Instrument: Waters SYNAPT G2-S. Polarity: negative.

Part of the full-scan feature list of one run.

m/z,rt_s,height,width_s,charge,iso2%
444.865,200,3.9e2,38,-,-
174.041,200,3.5e2,6,-,-
190.929,200,3.2e2,9,-,-
596.847,200,3.1e2,30,-,-
290.188,201,2.4e3,11,1,-
524.886,201,6.2e2,19,-,-
254.920,202,3.6e2,11,-,-
128.017,203,3.4e2,9,-,-
374.906,203,3.2e2,19,-,-
420.909,203,2.9e2,7,-,-
164.927,204,3.4e2,26,-,-
398.902,204,3.2e2,23,-,-
434.916,205,4.7e2,29,-,-
534.841,205,4.4e2,12,-,-
322.914,205,3.3e2,7,-,-
326.902,205,3.1e2,33,-,-
208.961,207,3.2e2,15,-,-
181.051,208,3.6e2,5,-,-
237.980,209,3.1e2,6,-,-
274.020,211,3.9e2,6,-,-
244.887,211,3.6e2,26,-,-
408.047,211,3.0e2,6,-,-
502.904,212,3.4e2,9,-,-
497.010,212,2.9e2,13,-,-
220.028,213,1.2e3,8,-,-
116.929,213,3.0e2,16,-,-
288.016,214,5.0e2,11,-,-
142.051,214,4.9e2,7,-,-
456.903,214,3.1e2,17,-,-
331.943,214,3.0e2,13,-,-
317.948,215,3.2e2,6,-,-
195.913,215,2.8e2,31,-,-
168.990,217,7.1e2,33,-,-
565.001,217,3.2e2,16,-,-
678.990,218,7.8e2,7,1,-
330.877,218,4.3e2,10,-,-
212.002,218,3.5e2,9,-,-
407.044,219,2.3e3,16,1,-
475.032,219,2.3e3,8,1,-
361.038,219,2.0e3,8,-,-
339.057,219,2.0e3,7,-,-
287.034,219,1.8e3,9,1,-
333.040,219,1.6e3,9,1,-
116.051,219,1.5e3,7,-,-
543.018,219,1.4e3,10,1,-
429.026,219,1.4e3,6,1,-
611.006,219,1.2e3,15,1,-
159.093,219,1.1e3,8,-,-
261.041,219,1.1e3,6,-,-
537.001,219,1.1e3,6,-,-
451.135,219,1.0e3,6,-,-
401.028,219,1.0e3,9,-,-
142.066,219,9.5e2,6,-,-
565.129,219,9.2e2,5,-,-
633.114,219,9.0e2,5,-,-
469.014,219,7.0e2,8,-,-
497.014,219,6.2e2,7,-,-
355.022,219,5.7e2,6,-,-
740.963,219,5.3e2,5,-,-
315.095,219,5.1e2,15,-,-
672.975,219,4.7e2,15,-,-
746.981,219,4.7e2,11,-,-
130.066,219,3.2e2,8,-,-
186.056,219,3.0e2,11,-,-
814.966,219,2.8e2,13,-,-
604.989,220,7.5e2,10,-,-
263.039,220,4.2e2,10,-,-
299.045,222,3.4e2,5,-,-
289.885,223,5.5e2,27,-,-
199.086,223,2.8e2,9,-,-
237.978,224,7.2e2,9,-,-
415.182,224,4.4e2,11,-,-
126.002,225,4.2e2,4,-,-
169.991,225,3.3e2,8,-,-
218.982,226,3.3e2,31,-,-
479.058,227,2.8e2,14,-,-
142.051,228,6.9e2,5,-,-
398.902,228,4.1e2,12,-,-
220.028,229,2.1e3,5,-,-
288.016,229,1.4e3,4,-,-
331.943,229,6.9e2,4,-,-
160.040,229,4.9e2,10,-,-
254.915,229,4.0e2,28,-,-
394.890,229,3.0e2,14,-,-
190.051,230,9.8e2,11,-,-
128.035,231,1.7e3,6,-,-
417.087,231,1.6e3,9,-,-
241.119,231,1.4e3,6,1,-
485.073,231,1.3e3,8,-,-
343.081,231,8.2e2,5,-,-
553.061,231,5.8e2,7,-,-
689.036,231,4.1e2,10,-,-
479.054,231,4.0e2,7,-,-
130.087,231,3.6e2,10,-,-
223.109,231,3.4e2,9,-,-
547.043,231,3.3e2,5,-,-
615.032,231,3.1e2,9,-,-
197.129,231,3.0e2,6,-,-
621.048,233,4.9e2,7,-,-
367.028,233,4.6e2,9,-,-
362.208,233,3.5e2,9,-,-
252.087,234,1.9e3,5,-,-
320.074,234,5.6e2,5,-,-
178.949,234,3.1e2,18,-,-
415.230,235,1.3e3,9,1,-
279.080,235,9.8e2,4,-,-
288.052,235,8.8e2,5,-,-
437.214,235,4.1e2,6,-,-
602.858,235,2.8e2,13,-,-
407.200,236,4.9e2,4,-,-
512.850,236,3.8e2,14,-,-
426.923,237,4.8e2,6,-,-
392.884,237,4.0e2,42,-,-
388.172,237,2.9e2,6,-,-
344.042,238,8.8e2,8,-,-
238.931,239,4.5e2,21,-,-
272.015,240,1.6e3,7,-,-
138.056,240,1.6e3,6,-,-
204.028,240,1.1e3,4,-,-
407.989,240,4.6e2,8,-,-
340.003,241,5.9e2,4,-,-
244.887,241,3.4e2,26,-,-
398.901,242,4.7e2,16,-,-
483.982,242,3.7e2,6,-,-
258.038,244,2.0e3,6,-,-
190.051,244,7.5e2,4,-,-
326.025,244,5.4e2,6,-,-
415.995,244,5.1e2,5,-,-
144.046,244,4.7e2,5,-,-
176.929,244,3.3e2,8,-,-
146.061,244,3.0e2,5,-,-
271.874,245,3.1e2,74,-,-
208.961,245,3.1e2,25,-,-
293.114,246,1.7e3,4,1,-
383.083,246,1.5e3,4,-,-
275.103,246,7.7e2,3,-,-
451.072,246,5.0e2,6,-,-
519.058,246,4.5e2,7,-,-
587.046,246,3.3e2,9,-,-
377.066,246,3.1e2,5,-,-
321.856,247,3.8e2,9,-,-
277.122,248,9.7e2,5,-,-
382.895,248,7.4e2,140,-,-
722.830,248,3.7e2,20,-,-
327.051,249,3.5e2,5,-,-
305.069,250,7.6e2,5,-,-
444.868,250,4.0e2,15,-,-
366.935,250,3.2e2,10,-,-
240.929,250,2.8e2,26,-,-
256.080,251,1.8e3,5,-,-
433.113,251,9.8e2,5,1,-
732.286,251,8.0e2,4,-,-
227.140,251,3.9e2,18,-,-
372.901,251,3.2e2,23,-,-
293.078,252,6.6e2,6,-,-
162.056,252,5.7e2,7,-,-
206.045,252,4.4e2,8,-,-
242.012,252,4.4e2,4,-,-
186.930,252,3.8e2,66,-,-
388.913,252,3.1e2,9,-,-
297.082,253,4.4e2,6,-,-
296.082,255,2.3e3,10,1,9
342.087,255,1.2e3,10,1,-
168.989,255,9.8e2,13,-,-
660.861,255,3.7e2,42,-,-
508.877,255,3.5e2,15,-,-
196.921,255,2.8e2,6,-,-
292.926,256,6.9e2,120,-,-
512.853,257,4.8e2,44,-,-
148.900,257,3.8e2,9,-,-
580.839,257,3.7e2,15,-,-
213.964,258,7.7e2,7,-,-
306.918,258,5.1e2,13,-,-
272.022,261,5.4e2,6,-,-
102.957,261,5.2e2,27,-,-
592.872,261,5.1e2,44,-,-
602.827,261,3.0e2,34,-,-
426.923,262,4.4e2,21,-,-
256.063,262,3.5e2,5,-,-
158.979,262,3.3e2,11,-,-
224.938,263,1.0e3,157,-,-
586.857,263,8.1e2,112,-,-
293.078,263,7.2e2,5,-,-
254.924,263,4.7e2,21,-,-
440.885,263,4.4e2,5,-,-
211.019,263,4.3e2,10,-,-
178.933,264,5.7e2,39,-,-
210.950,264,3.3e2,12,-,-
160.922,264,2.9e2,19,-,-
238.930,266,3.2e2,9,-,-
353.033,267,4.8e2,6,-,-
670.814,267,3.3e2,16,-,-
256.911,267,3.0e2,25,-,-
352.918,267,2.9e2,33,-,-
534.875,269,3.4e2,37,-,-
618.828,269,3.0e2,19,-,-
272.884,270,3.9e2,6,-,-
271.112,271,5.1e2,4,-,-
385.939,271,3.1e2,27,-,-
208.960,271,2.8e2,10,-,-
